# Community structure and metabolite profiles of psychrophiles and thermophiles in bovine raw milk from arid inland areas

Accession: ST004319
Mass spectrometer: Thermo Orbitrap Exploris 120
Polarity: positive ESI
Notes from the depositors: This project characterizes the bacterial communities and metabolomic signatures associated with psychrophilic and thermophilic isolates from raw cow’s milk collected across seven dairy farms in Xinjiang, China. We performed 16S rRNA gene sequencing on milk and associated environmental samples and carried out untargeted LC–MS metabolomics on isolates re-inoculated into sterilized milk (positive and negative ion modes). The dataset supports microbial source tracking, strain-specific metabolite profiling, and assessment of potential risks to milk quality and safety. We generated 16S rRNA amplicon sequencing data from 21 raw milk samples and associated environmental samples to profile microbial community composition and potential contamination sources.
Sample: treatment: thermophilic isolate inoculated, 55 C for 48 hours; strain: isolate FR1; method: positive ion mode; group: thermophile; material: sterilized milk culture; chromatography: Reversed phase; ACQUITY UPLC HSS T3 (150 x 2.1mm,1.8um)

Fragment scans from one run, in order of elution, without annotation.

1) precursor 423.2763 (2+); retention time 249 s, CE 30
msms = [(89.060, 100), (133.086, 71), (177.113, 18), (102.068, 14), (124.081, 10), (414.757, 7), (130.086, 6), (155.100, 5), (146.094, 4), (134.090, 4)]

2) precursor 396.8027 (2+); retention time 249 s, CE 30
msms = [(114.092, 100), (209.166, 17), (322.250, 13), (566.429, 12), (435.335, 11), (453.347, 11), (436.320, 10), (228.160, 10), (548.417, 10), (226.193, 9)]

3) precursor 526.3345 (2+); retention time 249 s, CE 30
msms = [(133.086, 100), (177.113, 23), (123.117, 14), (202.108, 13), (375.768, 13), (485.286, 11), (284.188, 10), (869.564, 10), (868.562, 8), (594.234, 7)]

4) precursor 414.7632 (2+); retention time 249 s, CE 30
msms = [(89.060, 100), (133.086, 53), (87.045, 15), (177.113, 8), (102.068, 6), (90.063, 5), (124.081, 5), (212.646, 5), (93.261, 5), (285.416, 5)]

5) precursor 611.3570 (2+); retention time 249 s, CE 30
msms = [(133.087, 100), (356.073, 44), (1199.671, 43), (355.073, 32), (357.069, 24), (1200.666, 24), (332.354, 23), (197.451, 21), (286.014, 20)]

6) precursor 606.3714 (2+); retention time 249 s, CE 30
msms = [(133.086, 100), (177.113, 20), (195.123, 9), (239.150, 9), (155.071, 9), (137.060, 8), (131.071, 6), (134.090, 6), (283.176, 5), (175.098, 5)]

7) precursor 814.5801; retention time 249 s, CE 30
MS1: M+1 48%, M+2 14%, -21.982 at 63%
msms = [(814.580, 100), (90.511, 5), (90.623, 2)]

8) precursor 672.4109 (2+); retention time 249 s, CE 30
msms = [(177.113, 100), (1298.363, 55), (255.472, 47), (321.982, 46)]

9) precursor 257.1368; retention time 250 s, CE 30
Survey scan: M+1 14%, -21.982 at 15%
msms = [(257.137, 100), (102.092, 5), (111.974, 4), (111.132, 4)]

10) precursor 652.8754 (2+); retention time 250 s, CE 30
msms = [(1111.621, 100), (481.265, 73), (437.241, 72), (1155.646, 69), (1023.573, 67), (305.160, 63), (349.184, 60), (525.295, 52), (1121.956, 48), (409.826, 47)]

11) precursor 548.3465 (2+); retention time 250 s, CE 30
msms = [(133.086, 100), (177.113, 20), (145.086, 12), (181.281, 12), (125.699, 11)]

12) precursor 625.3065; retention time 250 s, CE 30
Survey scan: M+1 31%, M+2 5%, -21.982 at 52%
msms = [(625.306, 100), (567.299, 15), (568.307, 3)]

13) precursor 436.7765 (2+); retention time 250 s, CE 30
msms = [(133.086, 100), (177.113, 21), (102.068, 19), (124.081, 10), (130.087, 9), (114.092, 8), (134.090, 7), (96.081, 6), (124.583, 5), (122.582, 5)]

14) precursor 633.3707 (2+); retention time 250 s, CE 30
msms = [(133.087, 100), (139.932, 35), (504.188, 34), (214.932, 32)]

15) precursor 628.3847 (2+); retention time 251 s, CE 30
msms = [(133.086, 100), (177.113, 21), (239.150, 10), (155.071, 10), (137.060, 8), (283.175, 7), (195.123, 7), (131.071, 6), (243.124, 5), (134.089, 4)]

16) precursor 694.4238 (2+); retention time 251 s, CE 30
msms = [(177.113, 100), (195.022, 74), (268.835, 65), (270.457, 63), (334.278, 62), (360.701, 60), (290.586, 58)]

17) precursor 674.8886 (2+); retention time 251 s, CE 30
msms = [(1155.662, 100), (926.483, 90), (395.166, 85), (1162.634, 83), (481.268, 70), (614.843, 68)]

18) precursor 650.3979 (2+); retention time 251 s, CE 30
msms = [(177.113, 100), (239.153, 75), (1051.502, 66)]

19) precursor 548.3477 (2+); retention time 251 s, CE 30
msms = [(133.086, 100), (172.005, 21)]

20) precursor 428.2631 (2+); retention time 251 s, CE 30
msms = [(133.087, 100), (102.068, 62), (109.045, 36), (847.124, 34), (150.232, 33), (275.317, 32), (218.932, 31), (266.549, 30), (313.105, 30), (110.509, 29)]

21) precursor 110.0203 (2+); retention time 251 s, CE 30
msms = [(87.004, 100), (98.512, 59), (89.507, 56), (110.020, 50), (77.999, 47), (113.964, 27), (131.975, 18), (154.991, 10), (88.004, 8), (99.512, 8)]

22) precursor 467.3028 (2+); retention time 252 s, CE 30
msms = [(133.086, 100), (177.113, 35), (102.068, 25), (124.081, 15), (155.100, 9), (297.025, 7), (134.090, 7), (901.786, 7), (422.537, 7), (429.545, 7)]

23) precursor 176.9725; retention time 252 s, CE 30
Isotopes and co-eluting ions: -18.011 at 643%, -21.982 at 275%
msms = [(88.073, 100), (57.106, 95), (86.085, 90), (43.317, 87)]

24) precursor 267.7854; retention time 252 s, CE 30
msms = [(202.108, 100), (193.139, 93), (143.095, 38), (249.257, 23)]

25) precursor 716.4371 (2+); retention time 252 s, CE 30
msms = [(155.071, 100), (177.113, 97)]

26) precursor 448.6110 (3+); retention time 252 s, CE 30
msms = [(202.108, 100), (193.139, 94), (334.730, 60), (184.097, 50), (234.178, 37), (434.780, 36), (253.458, 33), (169.628, 30), (283.125, 30), (444.426, 28)]

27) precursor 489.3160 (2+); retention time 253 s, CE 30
msms = [(133.086, 100), (177.113, 26), (102.068, 15), (124.081, 12), (146.095, 6), (131.071, 6), (155.100, 6), (130.087, 5), (117.092, 5), (221.139, 5)]

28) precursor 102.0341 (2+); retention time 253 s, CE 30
msms = [(79.018, 100), (70.013, 30), (88.023, 24), (90.526, 18), (56.965, 17), (67.510, 13), (59.061, 10), (58.505, 9), (81.521, 6), (85.029, 5)]

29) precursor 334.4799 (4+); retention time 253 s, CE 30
msms = [(202.108, 100), (143.094, 46), (193.140, 45), (284.685, 45), (285.187, 24), (302.199, 24), (227.141, 22), (1001.260, 21), (176.189, 21), (993.457, 20)]

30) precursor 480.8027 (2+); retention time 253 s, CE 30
msms = [(133.087, 100), (102.068, 35), (296.293, 25), (299.578, 23), (486.651, 22), (223.916, 22)]

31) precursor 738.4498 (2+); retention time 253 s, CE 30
msms = [(150.140, 100), (560.096, 95)]

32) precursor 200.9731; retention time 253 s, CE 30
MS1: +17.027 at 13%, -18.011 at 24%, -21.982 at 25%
msms = [(58.066, 100), (57.070, 92), (193.953, 47), (114.971, 41)]

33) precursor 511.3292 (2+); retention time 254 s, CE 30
msms = [(133.087, 100), (177.113, 35), (118.279, 14), (314.239, 14), (400.760, 13), (124.082, 12), (123.094, 11), (448.548, 11)]

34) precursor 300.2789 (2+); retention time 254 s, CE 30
msms = [(140.144, 100), (460.415, 50), (263.735, 34), (486.430, 34), (123.117, 19), (581.466, 17), (214.611, 16), (506.550, 16), (74.094, 15), (182.454, 15)]

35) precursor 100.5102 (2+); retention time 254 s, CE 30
msms = [(59.061, 100), (79.018, 35), (72.068, 9), (90.526, 9), (60.045, 8), (88.023, 7), (56.965, 7), (67.510, 6), (79.013, 6), (56.049, 6)]

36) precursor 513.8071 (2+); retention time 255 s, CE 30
msms = [(745.435, 100), (133.087, 78)]

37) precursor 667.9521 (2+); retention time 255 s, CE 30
msms = [(517.359, 100), (868.554, 84), (385.271, 73), (184.170, 71), (644.569, 58), (277.741, 54), (307.853, 53), (166.160, 53), (513.211, 49), (198.378, 47)]

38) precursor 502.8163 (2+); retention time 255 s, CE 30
msms = [(133.087, 100), (203.691, 29), (228.935, 27)]

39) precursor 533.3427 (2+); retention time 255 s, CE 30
msms = [(133.087, 100), (177.113, 33), (311.662, 11), (133.554, 9)]

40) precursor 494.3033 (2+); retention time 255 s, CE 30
msms = [(133.087, 100), (293.050, 43), (439.432, 41), (153.488, 40), (185.241, 37), (120.749, 37), (470.858, 36)]

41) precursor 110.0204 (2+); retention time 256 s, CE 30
msms = [(87.004, 100), (89.507, 57), (98.512, 57), (110.020, 50), (77.999, 48), (113.964, 29), (131.975, 17), (154.991, 11), (99.512, 8), (88.004, 7)]

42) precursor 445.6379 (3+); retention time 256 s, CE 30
msms = [(202.108, 100), (334.729, 49), (284.685, 40), (729.376, 39), (698.307, 38), (1311.784, 37), (200.859, 34)]

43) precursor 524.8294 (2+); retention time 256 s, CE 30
msms = [(133.087, 100), (284.299, 67), (567.099, 66), (121.079, 61), (546.289, 59), (314.949, 59)]

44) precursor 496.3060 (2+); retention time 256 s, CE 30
msms = [(520.104, 100), (232.744, 98), (864.436, 98), (411.938, 94), (511.140, 92), (726.336, 92), (121.628, 86)]

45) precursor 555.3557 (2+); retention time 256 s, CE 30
msms = [(133.086, 100), (177.113, 30), (124.081, 11), (131.071, 7), (130.087, 7), (221.139, 6), (134.090, 5), (146.094, 5), (117.091, 4), (155.099, 4)]

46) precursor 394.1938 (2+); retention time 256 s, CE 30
msms = [(178.087, 100), (220.097, 90), (276.183, 56), (130.065, 53), (338.183, 45), (175.120, 31), (236.129, 27), (196.077, 21), (112.088, 19), (120.081, 19)]

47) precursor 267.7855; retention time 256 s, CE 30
msms = [(202.108, 100), (193.139, 74), (143.095, 41), (184.133, 29), (190.663, 27), (146.259, 26), (224.028, 25)]

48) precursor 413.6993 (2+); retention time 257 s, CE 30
msms = [(130.066, 100), (170.061, 39), (309.163, 17), (196.076, 15), (241.916, 13), (181.189, 13)]

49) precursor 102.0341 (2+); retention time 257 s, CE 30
msms = [(79.018, 100), (70.013, 36), (88.023, 25), (90.526, 24), (56.965, 21), (67.510, 14), (59.061, 12), (58.505, 10), (81.521, 8), (85.029, 5)]

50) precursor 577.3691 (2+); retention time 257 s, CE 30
msms = [(133.086, 100), (177.113, 24), (124.081, 15), (1107.999, 14), (175.098, 13), (152.132, 12), (991.631, 12), (430.810, 11)]

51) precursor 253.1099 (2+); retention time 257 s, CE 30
msms = [(170.049, 100), (101.095, 54), (177.103, 30), (184.156, 26), (153.022, 18), (172.046, 17), (125.108, 11), (167.130, 10), (168.589, 8), (195.043, 7)]

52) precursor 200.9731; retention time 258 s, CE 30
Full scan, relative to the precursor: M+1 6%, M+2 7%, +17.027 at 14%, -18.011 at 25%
msms = [(114.972, 100), (58.066, 57)]

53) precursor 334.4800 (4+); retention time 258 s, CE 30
msms = [(202.109, 100), (193.140, 55), (143.096, 32), (657.728, 26), (555.286, 24), (436.075, 22)]

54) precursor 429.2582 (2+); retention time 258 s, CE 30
msms = [(103.039, 100), (133.086, 33), (581.896, 21), (174.174, 20), (350.305, 19)]

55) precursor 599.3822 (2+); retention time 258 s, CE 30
msms = [(133.086, 100), (177.113, 32), (131.071, 9), (146.094, 7), (153.600, 5), (155.100, 5), (175.098, 4), (144.595, 4), (134.091, 3), (761.524, 3)]

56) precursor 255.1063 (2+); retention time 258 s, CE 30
msms = [(172.046, 100), (101.095, 76), (170.049, 72), (184.156, 36), (178.101, 30), (155.019, 23), (125.108, 20), (153.022, 17), (177.103, 16), (60.056, 16)]

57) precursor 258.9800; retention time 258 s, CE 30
msms = [(202.108, 100), (254.549, 62), (222.589, 61)]

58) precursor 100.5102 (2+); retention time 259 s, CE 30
msms = [(59.061, 100), (79.018, 37), (67.510, 13), (55.055, 8), (51.044, 8), (51.728, 7), (65.305, 7)]

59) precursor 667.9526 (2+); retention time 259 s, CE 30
msms = [(505.183, 100), (375.768, 99), (184.169, 92), (367.660, 84), (208.140, 80), (201.744, 76)]

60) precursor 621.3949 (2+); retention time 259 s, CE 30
msms = [(133.087, 100), (177.113, 31), (171.256, 20), (238.382, 19), (305.254, 17)]
